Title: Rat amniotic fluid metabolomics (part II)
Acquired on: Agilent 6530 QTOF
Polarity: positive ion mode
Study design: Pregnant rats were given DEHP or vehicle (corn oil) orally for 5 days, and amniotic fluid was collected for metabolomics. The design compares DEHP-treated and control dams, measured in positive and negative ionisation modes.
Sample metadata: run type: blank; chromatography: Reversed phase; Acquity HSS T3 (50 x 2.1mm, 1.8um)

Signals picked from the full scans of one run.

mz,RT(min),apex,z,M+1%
560.336,20.45,3.6e3,1,40
273.149,20.46,4.4e3,1,20
399.328,20.48,4.9e3,-,-
505.277,20.49,8.7e3,1,31
163.075,20.49,7.9e3,1,15
521.244,20.49,4.4e3,-,-
252.124,20.49,4.2e3,-,-
271.242,20.50,5.9e3,1,26
237.150,20.53,3.7e3,-,-
140.994,20.53,6.1e3,-,-
582.250,20.53,4.4e3,-,-
357.279,20.55,2.2e4,1,26
398.327,20.55,1.8e4,-,-
282.279,20.55,9.9e3,1,26
477.253,20.55,7.8e3,1,27
322.271,20.55,6.8e3,-,-
375.288,20.56,4.3e3,1,26
142.976,20.57,3.8e3,-,-
355.228,20.58,1.4e4,1,27
373.237,20.58,5.6e3,1,27
289.155,20.59,1.1e4,1,13
110.009,20.64,7.3e3,-,-
57.071,20.67,5.7e3,-,-
583.257,20.67,4.4e3,-,-
279.161,20.68,2.6e4,1,20
149.024,20.68,1.0e4,-,-
579.294,20.68,6.8e3,1,34
363.114,20.68,5.6e3,1,20
200.084,20.68,4.6e3,2,27
488.269,20.73,2.2e4,1,31
235.633,20.73,1.1e4,2,38
265.154,20.73,9.8e3,2,36
469.297,20.73,7.3e3,2,67
414.301,20.73,6.6e3,-,-
267.175,20.73,4.4e3,1,16
289.155,20.73,1.0e4,1,15
339.250,20.74,6.0e3,1,23
313.145,20.75,7.8e3,1,22
337.116,20.76,4.4e3,-,-
365.211,20.82,1.2e4,1,29
205.086,20.83,1.6e4,1,16
579.294,20.83,1.4e4,1,39
200.084,20.83,7.8e3,2,19
332.263,20.83,7.3e3,-,-
373.236,20.84,2.1e4,1,27
149.024,20.84,1.3e4,-,-
179.572,20.84,8.1e3,2,25
363.113,20.84,6.4e3,1,19
57.071,20.84,4.3e3,-,-
455.313,20.85,6.9e3,1,30
415.319,20.85,4.4e3,-,-
389.232,20.88,3.9e3,-,-
397.238,20.96,6.6e3,-,-
333.205,20.96,3.9e3,-,-
127.985,20.97,5.6e3,-,-
302.306,20.98,1.7e4,1,26
277.215,20.98,6.5e3,1,24
317.209,20.98,7.1e3,-,-
378.241,20.99,1.6e4,1,24
295.179,21.03,7.8e3,-,-
393.264,21.03,5.5e3,1,29
446.325,21.03,6.1e3,1,31
373.236,21.05,2.0e4,1,23
129.980,21.06,9.7e3,-,-
319.225,21.07,1.1e4,1,26
279.230,21.07,6.3e3,-,-
266.144,21.08,4.3e3,-,-
448.342,21.09,2.1e4,1,34
321.237,21.09,3.9e3,-,-
389.199,21.10,6.0e3,-,-
333.203,21.12,1.4e4,1,19
349.171,21.12,7.5e3,-,-
311.221,21.12,4.2e3,1,23
253.215,21.13,6.7e3,-,-
175.602,21.13,3.9e3,-,-
397.236,21.13,7.9e3,1,33
341.212,21.13,4.5e3,1,26
383.225,21.13,3.8e3,1,33
265.178,21.16,1.3e4,-,-
365.210,21.17,1.7e4,1,33
143.992,21.17,9.4e3,-,-
289.661,21.18,8.6e3,2,29
358.277,21.18,1.3e4,-,-
540.366,21.18,9.3e3,1,35
289.659,21.18,8.5e3,2,29
178.114,21.18,7.4e3,-,-
562.348,21.18,6.0e3,1,30
355.222,21.19,9.3e3,-,-
198.625,21.19,8.8e3,-,-
269.210,21.19,7.9e3,1,17
309.209,21.19,6.4e3,-,-
299.256,21.19,4.0e3,-,-
281.243,21.20,9.5e3,1,22
402.357,21.21,4.7e3,1,29
144.982,21.22,3.8e3,-,-
371.324,21.23,4.6e3,-,-
393.306,21.23,4.6e3,1,27
142.981,21.23,4.1e3,-,-
372.346,21.25,1.2e4,1,33
413.267,21.25,4.4e3,-,-
383.222,21.27,6.0e3,-,-
278.143,21.29,8.9e3,-,-
158.010,21.29,6.8e3,-,-
283.127,21.29,3.8e3,1,30
237.117,21.30,6.1e3,-,-
552.254,21.31,3.9e3,1,40
422.324,21.32,8.2e3,-,-
295.225,21.36,2.2e4,-,-
255.232,21.36,1.2e4,1,18
311.193,21.36,8.9e3,-,-
249.183,21.36,4.5e3,1,19
247.227,21.37,6.1e3,1,19
450.358,21.39,1.5e4,1,32
331.261,21.40,4.1e3,-,-
333.203,21.41,5.0e3,-,-
397.237,21.42,9.7e3,1,23
337.111,21.42,5.1e3,-,-
299.142,21.43,6.2e3,-,-
289.179,21.43,4.2e3,1,23
360.362,21.43,3.9e3,1,39
330.157,21.43,3.6e3,-,-
421.234,21.43,1.3e4,1,21
341.211,21.43,8.8e3,-,-
301.217,21.43,8.6e3,1,24
311.197,21.43,6.1e3,-,-
323.242,21.43,4.6e3,-,-
115.958,21.43,4.6e3,-,-
329.154,21.43,4.5e3,-,-
399.252,21.43,3.6e3,-,-
116.986,21.44,1.4e4,-,-
398.362,21.44,1.1e4,1,31
88.953,21.44,3.7e3,-,-
317.208,21.46,2.0e4,1,24
303.230,21.46,4.0e3,-,-
207.173,21.47,3.6e3,-,-
253.213,21.48,4.7e3,-,-
323.250,21.48,4.2e3,-,-
313.235,21.48,1.7e4,1,19
583.756,21.48,1.0e4,1,14
623.343,21.48,9.8e3,1,44
342.124,21.48,3.9e3,2,43
613.266,21.49,1.8e4,1,50
631.278,21.49,7.6e3,1,48
667.275,21.49,7.3e3,1,45
659.272,21.49,6.8e3,1,43
369.145,21.49,6.7e3,-,-
605.238,21.49,5.3e3,1,40
448.341,21.50,1.4e4,1,31
333.199,21.50,8.1e3,1,28
581.241,21.50,7.6e3,1,53
179.607,21.50,3.9e3,-,-
376.219,21.50,3.7e3,-,-
144.568,21.50,3.7e3,-,-
315.188,21.51,9.7e3,-,-
381.199,21.51,4.0e3,-,-
429.267,21.52,4.4e3,1,24
551.192,21.53,1.2e4,-,-
343.225,21.53,9.5e3,-,-
531.224,21.53,6.1e3,-,-
463.239,21.53,5.1e3,-,-
547.190,21.53,4.1e3,-,-
518.324,21.54,1.5e4,-,-
278.640,21.54,8.6e3,2,36
401.749,21.54,5.0e3,2,50
306.099,21.54,4.6e3,-,-
368.352,21.54,4.0e3,-,-
540.309,21.55,9.9e3,1,32
552.259,21.56,1.9e4,1,32
104.107,21.56,1.3e4,-,-
295.608,21.56,1.3e4,2,28
262.618,21.56,1.1e4,-,-
471.282,21.56,1.1e4,-,-
255.629,21.56,8.0e3,2,20
284.125,21.56,7.2e3,2,30
774.406,21.56,6.7e3,1,40
337.839,21.56,6.3e3,3,56
282.132,21.56,5.2e3,-,-
477.773,21.56,5.1e3,2,59
507.749,21.56,4.0e3,-,-
285.127,21.56,4.0e3,-,-
550.249,21.56,3.7e3,-,-
957.590,21.57,1.4e4,1,55
283.133,21.57,1.2e4,2,28
548.250,21.57,8.4e3,-,-
506.264,21.57,7.2e3,-,-
498.271,21.57,6.7e3,2,55
261.618,21.57,6.1e3,2,34
558.278,21.57,5.6e3,-,-
496.278,21.57,5.3e3,-,-
720.929,21.57,5.1e3,2,87
263.616,21.57,4.9e3,-,-
281.628,21.57,4.4e3,-,-
472.278,21.58,5.1e3,-,-
416.315,21.58,7.1e3,-,-
456.309,21.58,3.7e3,-,-
564.307,21.60,2.3e4,1,34
290.639,21.60,1.8e4,2,38
449.777,21.60,6.6e3,-,-
360.292,21.60,3.9e3,-,-
341.211,21.61,1.2e4,1,26
